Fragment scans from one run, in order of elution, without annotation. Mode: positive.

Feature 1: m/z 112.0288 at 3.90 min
m/z (Th):
112.029, 93.022, 99.024, 109.033, 107.017, 109.017, 88.005, 100.011, 90.948
Intensity:
100, 66, 25, 20, 15, 10, 8, 8, 7

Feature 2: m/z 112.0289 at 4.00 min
m/z (Th):
112.030, 88.025, 93.024, 106.032, 98.011, 84.017, 101.032, 106.017, 99.020, 88.005, 91.029, 79.000, 89.944, 109.004
Intensity:
100, 28, 15, 13, 13, 10, 9, 8, 8, 7, 7, 7, 7, 5

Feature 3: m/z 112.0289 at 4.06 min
m/z (Th):
112.030, 93.023, 99.016, 97.022, 84.018, 100.944, 88.006, 101.011
Intensity:
100, 21, 18, 12, 12, 10, 9, 9

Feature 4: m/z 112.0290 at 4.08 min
m/z (Th):
112.029, 93.023, 99.025, 79.022, 98.019, 90.016, 84.016, 88.005, 108.982, 109.019
Intensity:
100, 26, 17, 13, 12, 11, 10, 9, 6, 4

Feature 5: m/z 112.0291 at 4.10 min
m/z (Th):
112.028, 93.021, 106.026, 109.021, 99.019, 102.024, 88.024, 97.030, 90.949, 97.013, 101.021, 89.003, 91.011, 82.014
Intensity:
100, 33, 14, 13, 11, 9, 8, 8, 8, 8, 8, 7, 7, 7

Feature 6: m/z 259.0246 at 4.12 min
m/z (Th):
223.049, 98.974, 131.005, 149.012, 186.988, 166.979, 204.025, 184.988, 252.989, 206.973, 223.023, 129.128, 176.987, 129.022
Intensity:
100, 33, 32, 26, 26, 21, 17, 16, 16, 13, 13, 13, 13, 12

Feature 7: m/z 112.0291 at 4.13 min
m/z (Th):
112.029, 99.021, 93.021, 75.011, 100.947, 84.016, 90.016, 98.018, 98.947, 106.026, 97.028, 88.024, 100.990, 88.955
Intensity:
100, 34, 33, 12, 10, 9, 8, 8, 7, 7, 7, 6, 6, 6

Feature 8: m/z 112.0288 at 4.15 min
m/z (Th):
112.029, 93.021, 99.023, 90.106, 101.029, 88.022, 100.034, 84.017, 97.009, 102.026
Intensity:
100, 32, 21, 11, 10, 9, 8, 8, 8, 7

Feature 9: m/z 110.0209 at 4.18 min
m/z (Th):
87.007, 96.011, 89.006, 105.013, 99.014, 100.950, 78.000, 97.131
Intensity:
100, 53, 16, 16, 15, 14, 13, 8

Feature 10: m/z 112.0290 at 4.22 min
m/z (Th):
112.030, 90.017, 99.023, 93.022, 80.006, 97.008, 98.010, 102.025, 75.014, 106.027
Intensity:
100, 19, 18, 15, 11, 11, 9, 8, 8, 7

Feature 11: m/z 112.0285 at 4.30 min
m/z (Th):
112.029, 84.018, 93.021, 90.016, 107.025, 103.022, 110.022, 88.023, 81.007, 97.010, 97.028, 87.062, 90.945
Intensity:
100, 33, 15, 14, 10, 10, 9, 8, 8, 7, 7, 6, 4

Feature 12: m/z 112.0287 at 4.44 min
m/z (Th):
112.029, 98.018, 93.022, 110.018, 88.953, 90.950, 84.017, 84.048, 97.028
Intensity:
100, 11, 10, 4, 4, 4, 4, 4, 3

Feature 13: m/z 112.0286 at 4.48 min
m/z (Th):
112.029, 84.017, 99.023, 98.991, 97.025, 102.028, 109.034, 93.019, 109.013, 81.012, 98.025, 103.024, 79.017, 100.028
Intensity:
100, 28, 18, 10, 10, 10, 9, 9, 8, 8, 8, 8, 7, 7

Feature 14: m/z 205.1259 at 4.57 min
m/z (Th):
205.126, 187.060, 103.927, 149.131, 163.066, 168.071, 171.024, 163.977
Intensity:
100, 16, 15, 14, 14, 12, 10, 5

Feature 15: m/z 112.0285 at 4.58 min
m/z (Th):
112.030, 109.967, 93.021, 89.011, 98.012, 97.009, 109.018
Intensity:
100, 14, 13, 9, 9, 8, 4

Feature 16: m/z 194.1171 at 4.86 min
m/z (Th):
194.114, 135.044, 164.983, 149.009, 172.985, 185.024, 192.127, 143.126, 158.978, 179.102, 192.030, 84.961, 169.105, 170.962
Intensity:
100, 34, 15, 15, 9, 9, 9, 9, 9, 8, 8, 7, 6, 6

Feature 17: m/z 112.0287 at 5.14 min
m/z (Th):
112.029, 93.024, 75.010, 106.025, 90.016, 99.021, 100.014, 88.017, 98.008, 87.006, 94.020, 88.112
Intensity:
100, 26, 25, 23, 23, 22, 15, 12, 12, 11, 9, 8

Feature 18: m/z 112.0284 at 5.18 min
m/z (Th):
112.028, 93.021, 97.011, 100.016, 75.012, 110.025, 90.028, 100.030, 99.019, 97.030, 106.018, 84.017
Intensity:
100, 20, 16, 12, 12, 10, 9, 9, 9, 8, 8, 8

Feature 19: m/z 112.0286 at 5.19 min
m/z (Th):
93.021, 112.029, 84.018, 107.016, 103.027, 110.036, 88.005, 98.009
Intensity:
100, 90, 17, 13, 10, 8, 7, 7

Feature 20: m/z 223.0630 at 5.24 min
m/z (Th):
223.061, 185.104, 207.032, 209.012, 119.021, 159.051, 178.125, 212.761, 176.170, 179.999, 147.023, 210.028, 208.025, 177.028
Intensity:
100, 11, 10, 9, 9, 8, 8, 8, 7, 7, 7, 6, 5, 5

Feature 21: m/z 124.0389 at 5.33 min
m/z (Th):
124.039, 99.947
Intensity:
100, 3

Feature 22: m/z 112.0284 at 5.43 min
m/z (Th):
112.029, 88.006, 107.023, 103.025, 102.094, 90.014, 98.019, 100.008, 97.011, 108.961, 110.014, 97.031, 102.025, 81.012
Intensity:
100, 31, 21, 18, 14, 12, 11, 10, 9, 9, 9, 9, 8, 7

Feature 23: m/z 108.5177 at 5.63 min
m/z (Th):
96.009, 87.004, 90.905
Intensity:
100, 75, 16

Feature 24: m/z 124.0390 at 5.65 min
m/z (Th):
124.040, 123.056, 124.085, 124.016, 123.082
Intensity:
100, 25, 14, 6, 2

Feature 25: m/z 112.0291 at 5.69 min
m/z (Th):
112.029, 93.022, 88.007, 84.018, 88.024, 98.018, 79.998, 107.014, 103.024, 96.005
Intensity:
100, 47, 35, 23, 17, 17, 16, 14, 12, 10

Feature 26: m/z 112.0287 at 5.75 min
m/z (Th):
112.028, 93.021, 99.024, 88.025, 97.011, 110.014, 88.005, 75.012, 107.025, 100.015, 109.018, 88.953, 84.013
Intensity:
100, 21, 17, 15, 11, 9, 8, 7, 7, 7, 6, 6, 5

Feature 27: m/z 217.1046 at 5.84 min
m/z (Th):
217.105, 177.009, 195.027, 174.960, 202.143, 207.095, 203.003, 134.989, 149.011, 167.020, 81.072, 154.003, 206.018, 140.997
Intensity:
100, 32, 32, 29, 15, 15, 15, 14, 12, 11, 11, 10, 10, 9

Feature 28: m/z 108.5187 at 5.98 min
m/z (Th):
87.004, 96.012, 93.017, 105.029
Intensity:
100, 92, 24, 21

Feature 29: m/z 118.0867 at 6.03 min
m/z (Th):
118.088, 107.025, 94.942
Intensity:
100, 13, 4

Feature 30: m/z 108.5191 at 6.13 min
m/z (Th):
87.004, 96.011, 95.996, 96.026, 93.022
Intensity:
100, 83, 45, 45, 30

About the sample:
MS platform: maXis
Sample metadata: run type: blank
Project: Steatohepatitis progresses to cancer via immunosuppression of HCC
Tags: HCC, NAFLD, NASH
